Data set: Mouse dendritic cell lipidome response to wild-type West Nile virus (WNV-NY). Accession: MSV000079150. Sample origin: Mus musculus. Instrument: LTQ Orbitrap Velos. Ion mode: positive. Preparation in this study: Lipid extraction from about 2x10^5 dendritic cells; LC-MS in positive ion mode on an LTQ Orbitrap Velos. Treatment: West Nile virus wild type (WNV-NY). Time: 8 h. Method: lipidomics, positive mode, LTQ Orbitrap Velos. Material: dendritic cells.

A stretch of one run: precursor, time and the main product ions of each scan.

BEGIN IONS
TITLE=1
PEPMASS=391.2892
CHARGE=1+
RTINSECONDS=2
376.4164 2
374.8967 2
373.9094 13
372.9729 17
371.8226 3
370.8982 3
363.1176 2
360.9905 3
349.8910 2
348.9347 2
348.0043 2
347.1456 7
333.1415 2
330.9687 3
328.9543 2
317.0611 3
306.9921 5
305.8919 5
302.9714 2
298.8411 2
293.1288 3
282.2730 3
279.1250 100
275.1838 2
261.0638 18
167.0258 19
148.9699 79
113.1375 25
END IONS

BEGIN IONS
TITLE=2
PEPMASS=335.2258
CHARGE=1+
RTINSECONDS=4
317.9598 43
317.1693 87
308.1560 9
299.1706 15
293.8537 9
293.1350 10
291.1659 15
289.9525 14
276.7292 8
275.9669 10
275.0207 6
274.2021 8
272.9633 21
271.9875 6
264.9657 9
260.9889 6
256.0490 7
250.9376 17
249.7946 17
248.2075 8
247.0710 10
233.1331 36
229.2467 14
223.0532 100
205.0821 74
193.0195 6
181.0392 6
149.0576 59
END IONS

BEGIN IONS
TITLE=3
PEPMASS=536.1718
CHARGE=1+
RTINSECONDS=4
503.1145 2
415.0411 48
404.2927 1
359.0322 19
355.0734 2
344.9799 21
343.1758 1
341.0210 5
338.0410 1
326.9680 2
308.7479 1
299.0650 100
283.0315 1
281.0541 41
259.8561 1
243.2538 1
239.0976 7
227.1268 1
225.0464 4
223.0659 11
221.0863 7
214.9156 1
213.0721 1
191.2266 1
167.0572 21
149.0465 45
127.1259 2
107.9680 5
END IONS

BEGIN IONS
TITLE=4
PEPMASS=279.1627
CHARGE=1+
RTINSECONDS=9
276.1685 2
262.1300 27
261.1015 44
251.0873 5
249.7969 1
247.2672 5
243.2260 5
237.9356 2
236.9062 2
235.0587 7
234.1850 16
224.9048 4
223.2234 2
221.1273 3
213.1975 2
209.2091 3
205.0342 100
181.1572 5
167.0661 27
153.0099 2
148.9861 57
148.0904 3
137.0293 3
123.1219 4
115.1089 2
93.1246 3
83.9885 1
57.0663 6
END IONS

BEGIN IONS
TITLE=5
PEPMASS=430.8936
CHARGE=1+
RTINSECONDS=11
414.0055 3
413.1426 17
412.4012 4
395.1577 1
375.2101 1
359.1986 1
343.0054 13
342.0065 8
341.0707 4
320.8859 100
320.1294 3
318.9004 48
210.9055 6
208.9222 12
END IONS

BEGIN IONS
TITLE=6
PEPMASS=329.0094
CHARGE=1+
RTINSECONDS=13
312.0629 1
311.0747 6
253.9335 2
252.9756 100
251.8888 2
250.9760 53
244.9925 2
177.0575 5
175.0065 11
99.0835 1
END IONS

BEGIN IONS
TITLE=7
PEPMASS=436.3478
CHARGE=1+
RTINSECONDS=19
408.2020 4
336.7575 4
212.9487 13
210.9524 18
198.1558 3
106.9716 3
105.0312 3
98.9853 100
92.9869 4
90.0241 4
END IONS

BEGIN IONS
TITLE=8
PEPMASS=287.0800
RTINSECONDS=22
270.2246 7
269.2019 25
251.2088 2
248.9390 2
245.9385 4
245.1099 4
244.2646 1
241.2316 3
231.1430 3
229.1801 1
227.0785 4
226.2692 8
225.0161 13
223.0603 3
214.8588 1
213.2335 4
203.2551 2
189.2329 2
187.1929 1
185.1257 3
184.1304 2
180.9909 2
178.0594 5
176.9956 100
171.0357 2
142.9020 3
137.1519 2
129.0669 2
END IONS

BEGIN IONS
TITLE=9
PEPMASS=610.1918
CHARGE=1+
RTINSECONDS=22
490.1169 2
490.0620 2
489.0580 3
451.0388 2
418.9994 10
415.0385 10
400.9914 9
355.0736 100
344.9788 3
323.3310 2
299.0644 23
285.0127 28
281.0537 12
263.9824 2
239.0974 19
227.2075 2
221.0865 23
183.2149 2
169.9233 2
167.0571 8
149.0464 17
144.1739 2
135.8411 2
115.0374 2
100.8529 2
98.8852 2
END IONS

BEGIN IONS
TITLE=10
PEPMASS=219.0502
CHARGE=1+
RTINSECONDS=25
219.0495 80
141.0018 100
105.0458 27
95.0502 23
END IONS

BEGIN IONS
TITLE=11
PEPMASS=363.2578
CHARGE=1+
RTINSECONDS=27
346.9360 7
346.1614 25
345.0988 47
338.0537 3
335.3362 3
331.1790 22
318.2034 11
317.3512 5
316.2124 4
303.0494 4
302.3516 4
299.1531 7
287.0056 10
275.1939 4
273.9606 5
265.1815 23
263.1286 6
249.1801 4
247.1548 100
245.9145 4
242.9700 2
211.9178 4
197.0481 3
177.1726 2
167.2014 6
162.9455 3
148.9639 43
99.1002 47
END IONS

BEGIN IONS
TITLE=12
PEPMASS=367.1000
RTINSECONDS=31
351.1229 3
350.0960 4
349.0774 24
348.2762 8
347.0896 1
340.0933 33
334.9037 2
333.1298 1
331.1808 5
323.2351 3
308.9845 100
307.1292 3
303.3086 3
296.0285 3
295.3039 2
293.1937 4
291.0259 2
282.9640 3
279.3242 3
271.2671 3
267.1533 5
254.8751 1
233.1427 10
198.1129 2
197.1956 2
175.1770 6
147.1132 4
99.0531 2
END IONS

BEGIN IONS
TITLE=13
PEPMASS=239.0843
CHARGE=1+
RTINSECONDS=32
222.0289 4
221.1974 47
212.1234 8
207.1857 11
197.0496 4
194.9550 20
183.0785 4
179.9579 3
177.1163 30
165.1110 10
155.1347 3
153.9829 4
153.0533 12
139.1661 4
137.1012 9
134.0114 4
133.1359 100
130.1603 2
121.0945 3
119.0223 3
113.1267 3
111.0993 7
109.1266 12
95.1247 4
89.1245 14
END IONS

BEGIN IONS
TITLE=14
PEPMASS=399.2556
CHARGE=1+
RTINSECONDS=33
379.4192 5
299.1649 18
235.1342 5
229.8330 5
199.0749 100
185.0311 5
143.0120 15
101.0969 12
END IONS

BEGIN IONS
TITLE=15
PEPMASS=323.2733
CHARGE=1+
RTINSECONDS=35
305.0316 100
290.1807 22
175.1851 23
166.9564 18
166.9476 19
166.0602 22
128.0844 19
END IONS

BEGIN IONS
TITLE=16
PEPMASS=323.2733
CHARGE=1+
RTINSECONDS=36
314.8018 14
314.0284 39
307.1233 3
306.1864 10
305.1862 70
293.0444 4
291.8461 6
287.1978 4
278.8738 13
278.1523 100
267.2309 6
261.2191 7
245.1419 4
229.1772 3
227.2194 2
225.0919 4
220.9826 2
212.8004 2
209.0769 7
187.9930 3
184.1879 3
171.0886 7
155.1968 5
123.9766 3
END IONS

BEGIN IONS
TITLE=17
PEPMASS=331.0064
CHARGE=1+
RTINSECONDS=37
294.0204 2
265.9708 2
248.1435 3
238.0514 5
176.9910 16
174.9941 7
169.0633 1
108.0455 56
98.9853 100
END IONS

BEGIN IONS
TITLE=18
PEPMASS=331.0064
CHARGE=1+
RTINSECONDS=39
321.9497 2
315.7068 1
314.2903 4
313.2145 8
312.1905 2
294.9918 2
290.9238 1
289.1042 1
287.1432 1
267.7034 2
259.0467 3
254.9399 61
252.9687 100
248.2034 8
238.0313 1
224.9247 2
203.1422 3
185.0190 1
176.9170 10
175.9664 1
174.9364 7
108.0656 8
END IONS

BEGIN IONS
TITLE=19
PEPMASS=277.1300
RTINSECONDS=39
259.2070 50
249.2220 46
217.1938 30
149.0247 100
END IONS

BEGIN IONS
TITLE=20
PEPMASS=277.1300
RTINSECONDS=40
269.3028 17
261.1171 7
260.2190 55
259.2323 100
242.2954 27
241.2933 14
235.2170 32
233.1449 10
231.1869 38
217.2077 6
215.0880 4
203.1595 74
195.1404 3
192.9757 12
175.1996 26
167.0968 11
165.1191 14
161.1835 16
160.1991 5
158.1618 7
149.9416 4
147.0537 12
132.9911 11
123.1392 6
119.1500 4
109.0869 29
95.0659 7
71.0550 4
END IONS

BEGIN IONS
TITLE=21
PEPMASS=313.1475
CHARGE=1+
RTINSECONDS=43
296.2028 16
295.3285 100
285.2441 11
283.0955 15
281.1034 5
277.0996 11
272.2360 5
271.0229 29
269.0577 32
267.1379 34
263.2838 6
255.1837 4
252.8426 21
251.2351 18
241.2942 17
238.9957 19
235.0959 17
213.0970 15
205.0947 55
201.1593 15
196.1138 5
195.1258 6
183.0860 28
173.0701 7
169.0683 7
129.0247 19
125.1176 6
91.1073 12
END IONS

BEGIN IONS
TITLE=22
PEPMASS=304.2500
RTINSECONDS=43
232.0428 95
215.1300 100
102.9589 60
END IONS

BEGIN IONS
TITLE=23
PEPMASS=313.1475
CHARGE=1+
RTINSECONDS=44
305.2790 14
298.8363 11
296.1026 4
295.1017 100
293.1611 10
284.8398 5
281.2816 8
266.0934 10
259.2164 5
257.1539 17
249.2918 5
245.0854 10
243.1737 7
239.1344 10
227.9279 4
213.1157 5
211.0541 6
205.0740 41
200.0723 4
187.0040 5
183.1346 25
173.0809 4
167.0158 4
157.0806 6
149.0963 26
145.1399 9
142.1479 8
91.0432 12
END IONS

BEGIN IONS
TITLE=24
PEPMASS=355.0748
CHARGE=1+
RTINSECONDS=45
338.2839 18
337.1372 78
327.3571 18
325.0631 9
323.1806 15
314.8517 9
299.8015 5
299.1644 50
297.0109 6
295.1846 19
291.2891 5
285.0006 13
284.1158 5
280.3281 5
271.0687 9
269.9211 5
268.9956 19
267.0533 100
256.1343 7
255.2102 69
252.2669 11
243.2690 9
207.1738 8
199.1671 28
181.9367 6
176.1336 6
175.1031 20
103.0964 36
END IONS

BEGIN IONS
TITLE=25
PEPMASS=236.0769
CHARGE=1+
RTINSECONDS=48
219.0505 61
214.2029 35
212.8991 100
189.8834 52
184.7750 29
148.9734 30
142.9283 31
125.9782 31
124.0884 51
120.9383 28
120.8325 26
END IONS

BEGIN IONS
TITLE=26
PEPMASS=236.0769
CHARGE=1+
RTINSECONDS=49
219.1140 100
218.2590 11
208.1244 9
199.1466 3
195.2012 12
191.0073 3
189.9539 9
180.2202 4
164.1613 9
159.1722 5
138.0753 6
123.1347 2
END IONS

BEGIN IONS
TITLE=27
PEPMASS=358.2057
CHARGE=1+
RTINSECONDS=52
341.1566 43
339.9558 20
317.9081 2
316.9980 6
315.0054 3
313.9096 4
313.1950 100
311.9369 2
311.1209 3
298.8638 2
297.8033 2
295.1949 11
287.0880 2
284.1041 4
270.0178 3
255.1577 3
247.0149 2
246.2737 4
245.1436 4
243.1136 2
242.0621 3
216.2324 2
204.0878 2
155.0273 2
151.0900 2
133.8504 4
115.1265 4
113.1279 4
END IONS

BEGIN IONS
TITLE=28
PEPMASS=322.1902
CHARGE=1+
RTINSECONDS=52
305.3121 7
305.1742 7
305.0312 18
304.9944 6
304.0271 100
295.0257 16
251.0346 15
250.0534 7
223.0322 5
214.0758 12
190.8577 6
182.8107 6
134.0176 5
95.0890 5
91.9494 5
END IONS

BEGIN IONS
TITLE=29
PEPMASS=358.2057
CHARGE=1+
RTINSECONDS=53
349.3909 3
342.0192 5
341.1590 28
340.0713 45
330.3193 5
326.1522 3
317.2182 2
313.0648 100
312.1450 2
295.2651 10
293.6884 3
288.0676 4
285.2147 1
277.2728 5
268.9991 2
267.9223 3
258.1661 2
255.1998 2
253.2274 2
245.7933 2
244.2740 1
242.0526 2
237.0624 2
205.0065 3
181.1060 2
177.1905 2
136.1300 2
128.9221 1
END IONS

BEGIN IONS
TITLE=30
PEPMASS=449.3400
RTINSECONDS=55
440.0569 19
434.2813 6
433.1239 100
432.0640 34
431.1591 76
429.0958 4
421.1651 6
413.1886 8
407.9132 14
405.1198 19
396.3859 11
393.8917 5
393.2205 43
392.4707 8
389.2703 4
388.3766 9
387.7628 11
383.1422 6
370.2759 16
365.1942 7
362.3791 6
357.9919 5
351.1978 7
343.1191 14
342.2276 5
317.1072 9
246.1713 10
181.0842 4
END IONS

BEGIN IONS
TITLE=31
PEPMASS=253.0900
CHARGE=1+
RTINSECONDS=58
243.2988 8
236.0838 15
235.1117 12
229.9259 100
226.0554 8
225.0682 21
224.0913 8
208.1158 9
184.0164 8
138.9936 15
126.0711 7
102.9862 7
99.0240 7
98.9852 34
91.0952 7
END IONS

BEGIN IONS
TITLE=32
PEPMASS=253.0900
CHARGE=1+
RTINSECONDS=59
236.1038 5
235.2650 100
223.1778 8
221.2466 5
211.1047 9
209.1440 4
208.1296 4
207.1735 10
203.7630 7
199.2141 4
197.1567 22
195.0722 27
194.1808 4
193.1787 32
182.1543 12
177.0991 44
175.9109 4
174.9350 54
169.1490 4
157.1665 6
146.9901 6
141.0604 7
133.1752 4
127.1167 7
125.0686 4
119.0506 7
111.0490 4
85.0103 4
END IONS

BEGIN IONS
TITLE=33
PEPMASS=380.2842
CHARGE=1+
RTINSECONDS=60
372.2296 9
363.7683 32
363.0375 100
362.3217 61
344.3423 8
338.8849 6
338.2246 4
337.4096 4
335.2742 44
334.3736 8
333.1157 8
322.3770 13
320.0685 18
317.9241 15
317.2163 10
307.1823 4
306.1581 10
300.2054 9
294.7391 5
278.2375 4
254.2972 13
233.1525 14
195.0400 6
186.0720 6
169.1702 4
100.1361 4
END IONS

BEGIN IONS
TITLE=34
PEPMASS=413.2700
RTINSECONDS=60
413.2703 100
391.3422 2
386.3315 2
301.1444 22
227.0292 2
189.0167 5
177.9770 2
167.1307 2
92.1016 2
END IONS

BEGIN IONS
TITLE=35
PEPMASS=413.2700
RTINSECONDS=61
407.0263 26
396.1343 22
395.0590 34
393.0529 13
381.1940 24
377.9656 17
377.0567 27
357.3156 33
354.9941 37
352.9708 18
351.9103 13
350.2477 44
323.3338 15
313.1169 12
302.2527 21
301.2323 100
290.1216 9
287.1884 15
283.1113 14
273.3268 32
251.1899 15
239.1317 21
227.1853 14
225.2424 16
171.0309 10
129.0433 34
111.1260 10
85.0848 13
END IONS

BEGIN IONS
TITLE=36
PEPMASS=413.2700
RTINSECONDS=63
396.1551 26
395.2270 48
392.9408 5
385.1284 3
377.8040 9
371.1699 2
368.9596 10
356.2543 3
355.3199 3
354.1064 6
339.1929 9
329.1695 5
326.2707 15
313.2456 5
305.2698 3
301.8997 3
301.0996 100
299.1135 7
292.2476 14
255.1396 3
233.0658 3
208.9757 6
206.0054 4
183.1129 6
171.0960 5
153.0860 3
129.0639 4
109.1255 3
END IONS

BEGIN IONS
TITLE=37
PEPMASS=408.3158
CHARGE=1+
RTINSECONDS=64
395.0091 5
390.3550 26
372.2280 11
371.0037 9
364.8564 10
363.8876 4
363.2269 100
362.0515 8
351.2774 6
348.8212 6
345.7153 8
345.0508 34
337.1102 12
334.1207 25
326.0075 13
321.0864 6
315.1794 10
311.3050 5
309.9242 6
280.0996 12
267.2787 6
257.1346 25
251.0701 23
183.1193 6
109.1440 3
97.0729 8
95.1079 5
END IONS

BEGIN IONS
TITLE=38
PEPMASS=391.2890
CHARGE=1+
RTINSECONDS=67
382.2224 2
374.1490 3
373.1523 6
361.1725 2
347.8787 1
346.1951 2
328.1059 1
297.3263 2
295.0569 1
279.1547 100
275.1714 1
261.0255 31
247.0346 1
198.0958 1
167.0164 18
148.9577 75
123.0918 1
113.0794 32
109.0907 1
END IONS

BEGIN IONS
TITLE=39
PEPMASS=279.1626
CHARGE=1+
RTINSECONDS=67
185.0037 33
163.8166 31
160.0131 30
149.0252 100
101.0057 29
94.1320 31
END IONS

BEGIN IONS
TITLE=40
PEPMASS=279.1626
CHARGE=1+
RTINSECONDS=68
270.1057 3
261.2382 48
251.2893 16
243.2249 7
238.1048 6
235.2143 3
233.2749 2
223.2353 12
217.2158 5
209.1227 3
205.0848 100
197.0409 2
193.1932 5
174.9890 2
167.0425 17
163.1750 2
153.1536 3
149.0277 32
145.1478 3
137.0807 3
135.1735 4
131.1118 6
125.0703 3
122.1536 3
113.1225 6
110.0432 5
109.0461 2
97.0248 2
END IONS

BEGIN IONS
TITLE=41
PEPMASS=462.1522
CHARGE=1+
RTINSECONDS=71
454.0117 20
446.1366 6
445.0812 100
444.1045 30
433.1012 13
431.1005 2
430.1465 4
428.9887 4
426.2666 11
418.2899 3
409.4033 5
404.3956 6
401.1191 3
399.2318 11
385.3527 4
381.1825 3
375.7687 3
358.2292 3
345.8950 3
343.2928 2
333.1194 5
332.0248 2
316.2889 9
288.1646 6
267.3254 7
236.1994 8
169.0157 3
137.0436 2
END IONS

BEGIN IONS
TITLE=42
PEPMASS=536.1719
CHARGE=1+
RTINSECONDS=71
494.9935 2
415.0407 20
359.0318 16
355.0702 4
344.9799 34
341.2028 3
341.0221 4
327.2671 2
305.1579 3
299.0649 100
281.0544 40
239.0976 6
225.0454 6
223.0666 4
221.0864 9
167.0574 28
149.0465 59
103.0003 2
END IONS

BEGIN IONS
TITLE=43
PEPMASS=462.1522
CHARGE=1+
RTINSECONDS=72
454.2975 13
453.2934 19
446.0696 3
445.2597 100
444.1841 39
440.2761 6
432.9626 2
429.1026 6
423.8367 7
418.1388 16
417.1528 10
403.0791 9
400.2731 5
399.1979 3
389.0953 5
388.2147 3
382.0665 2
381.1899 5
359.3962 6
334.2964 6
319.2114 6
311.1594 10
247.2022 5
196.0966 3
179.1870 8
165.0327 4
153.0123 6
114.9927 4
END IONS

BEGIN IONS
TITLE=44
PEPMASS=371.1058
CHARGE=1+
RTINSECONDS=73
361.9776 1
355.9554 3
355.0529 100
353.2195 18
342.0884 1
329.0177 7
327.3950 2
326.2249 8
325.2422 1
312.3504 4
309.1564 3
296.8651 1
295.2603 2
294.1194 2
281.1780 3
275.2885 2
269.3008 5
265.1689 2
259.2570 38
255.0692 1
241.2472 11
231.0806 1
226.1504 1
199.1776 2
177.1498 1
146.9696 10
129.0743 8
END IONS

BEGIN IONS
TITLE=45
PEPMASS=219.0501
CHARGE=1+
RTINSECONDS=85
201.2255 13
187.1241 10
175.1895 5
173.1411 11
170.0930 12
159.1562 22
145.1310 23
141.0578 100
135.1745 10
109.0974 7
89.0124 5
END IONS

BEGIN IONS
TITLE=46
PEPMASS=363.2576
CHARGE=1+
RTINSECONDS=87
355.0082 3
351.8314 2
346.2712 9
345.1321 30
336.8958 5
334.0556 3
333.1538 6
332.3096 3
331.0093 5
327.1951 5
321.9688 2
319.2318 9
317.1895 4
314.1136 3
299.0600 2
291.1897 3
265.1167 15
247.8142 4
247.0591 100
233.1219 4
210.9926 3
180.1183 4
167.0391 3
149.0139 23
130.0322 3
123.0165 3
121.0944 2
99.0861 54
END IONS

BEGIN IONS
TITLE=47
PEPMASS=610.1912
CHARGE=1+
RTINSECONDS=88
567.4057 3
550.2874 3
489.0577 3
419.0005 9
415.0410 11
406.7750 2
400.9857 8
374.0682 3
355.0732 100
299.0651 25
285.0127 28
281.0538 10
240.9572 3
240.2734 3
239.0974 18
221.0866 24
219.1313 3
176.0092 2
168.2182 3
167.0576 6
150.1924 3
149.8596 3
149.0460 15
138.9981 3
122.0437 3
117.8900 2
END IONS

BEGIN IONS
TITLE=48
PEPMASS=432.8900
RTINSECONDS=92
417.2908 4
416.3748 17
415.3099 54
414.3940 17
403.0709 4
401.1932 4
397.2877 6
396.3856 3
388.3512 9
387.3221 5
377.2062 4
373.2877 4
361.3087 5
359.1108 5
353.3265 3
345.0706 7
344.2449 3
343.1504 4
322.8154 87
321.0160 100
319.9470 4
319.1607 11
313.3474 5
290.1171 6
268.9414 3
242.2428 4
210.9782 21
209.0042 4
END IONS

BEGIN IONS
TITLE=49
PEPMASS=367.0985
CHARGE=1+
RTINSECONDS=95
359.1182 1
357.7267 3
350.1657 2
349.1450 11
347.3762 2
340.0730 32
331.1359 3
325.3028 2
322.2809 1
310.9615 4
309.0362 100
307.3831 4
305.1789 3
285.0320 3
281.8730 2
278.9741 2
266.1605 1
251.1471 2
240.1189 2
238.9088 1
235.2908 2
221.2376 2
219.1044 2
214.0616 1
183.1559 2
174.9529 3
128.0619 2
115.0560 1
END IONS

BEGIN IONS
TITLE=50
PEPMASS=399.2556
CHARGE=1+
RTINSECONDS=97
390.1870 2
355.1424 2
354.3048 2
353.3475 2
343.3899 1
325.3266 1
299.9785 2
299.1292 100
255.2024 10
198.9991 17
185.0934 1
END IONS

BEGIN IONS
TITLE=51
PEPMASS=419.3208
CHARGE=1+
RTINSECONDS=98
410.8563 12
403.4144 13
402.1224 55
401.1300 48
389.3837 7
384.1156 4
378.1382 6
355.9379 5
345.3217 9
340.1015 5
337.1986 7
327.0436 11
319.1972 8
294.1699 8
293.1316 48
275.0937 100
272.7763 14
270.8540 4
257.9498 5
247.1710 7
167.0928 12
163.9964 7
151.1736 6
148.9663 9
127.8424 5
127.1294 61
85.0802 22
71.0829 6
END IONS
